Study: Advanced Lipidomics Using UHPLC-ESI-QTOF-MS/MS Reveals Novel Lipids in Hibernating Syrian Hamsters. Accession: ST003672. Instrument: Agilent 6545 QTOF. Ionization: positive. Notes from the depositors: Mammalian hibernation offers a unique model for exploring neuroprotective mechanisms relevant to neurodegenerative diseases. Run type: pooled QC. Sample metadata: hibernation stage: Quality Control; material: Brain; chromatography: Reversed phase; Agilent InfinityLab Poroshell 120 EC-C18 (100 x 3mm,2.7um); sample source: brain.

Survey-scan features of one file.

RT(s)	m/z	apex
504	579.535	2.5e3
504	112.112	9.1e2
504	911.561	8.7e2
505	170.154	4.8e3
505	128.954	4.4e3
505	190.942	1.5e3
505	198.993	8.9e2
505	230.248	8.4e2
506	692.559	3.3e3
506	850.558	2.6e3
506	350.326	8.8e2
507	792.553	3.6e3
507	770.564	1.8e3
507	822.642	9.7e2
508	800.660	2.3e3
508	716.555	1.5e3
508	131.162	8.4e2
508	782.650	7.5e2
509	764.521	4.7e3
509	791.543	2.9e3
509	743.604	1.7e3
509	823.595	1.5e3
509	655.565	1.2e3
510	828.622	6.0e3
510	720.595	1.2e3
510	752.660	9.5e2
510	656.569	8.3e2
510	848.597	8.3e2
510	309.227	7.7e2
511	816.611	8.2e3
511	852.622	3.3e3
511	800.591	2.9e3
511	874.642	2.6e3
511	415.274	2.1e3
511	906.668	2.0e3
511	369.384	1.6e3
511	888.622	1.3e3
511	638.583	8.8e2
511	717.560	8.4e2
512	457.321	4.6e3
512	809.668	2.9e3
512	437.352	2.7e3
512	786.654	2.6e3
512	834.481	2.3e3
512	980.439	2.2e3
512	832.489	1.4e3
512	840.621	1.4e3
512	877.470	1.3e3
512	790.654	1.2e3
512	932.587	9.7e2
512	384.295	9.6e2
512	904.653	7.9e2
513	443.305	6.5e3
513	429.289	6.3e3
513	874.494	5.0e3
513	1496.046	3.8e3
513	846.600	1.5e3
513	1518.027	1.5e3
513	900.490	1.3e3
513	1561.992	1.2e3
513	383.269	9.1e2
513	850.450	8.9e2
513	972.491	8.5e2
513	580.577	7.9e2
513	1062.441	7.8e2
513	846.540	7.6e2
514	395.305	8.5e3
514	409.321	7.5e3
514	850.642	3.4e3
514	786.487	3.2e3
514	1540.011	1.2e3
514	890.480	1.1e3
514	405.368	7.5e2
514	172.115	7.4e2
515	423.337	6.3e3
515	430.383	5.6e3
515	912.638	3.6e3
515	774.585	2.7e3
515	800.520	2.7e3
515	948.709	2.4e3
515	856.617	1.6e3
515	837.596	1.4e3
515	764.615	1.3e3
515	767.508	1.2e3
515	372.322	7.8e2
516	890.655	2.4e3
516	822.504	1.4e3
516	808.465	9.7e2
516	493.422	9.5e2
516	443.343	9.5e2
516	688.520	8.7e2
516	286.232	7.7e2
517	445.368	5.9e3
517	824.626	4.5e3
517	815.563	2.3e3
517	981.442	1.2e3
517	905.506	9.4e2
517	730.542	8.0e2
518	860.540	5.4e3
518	461.286	1.4e3
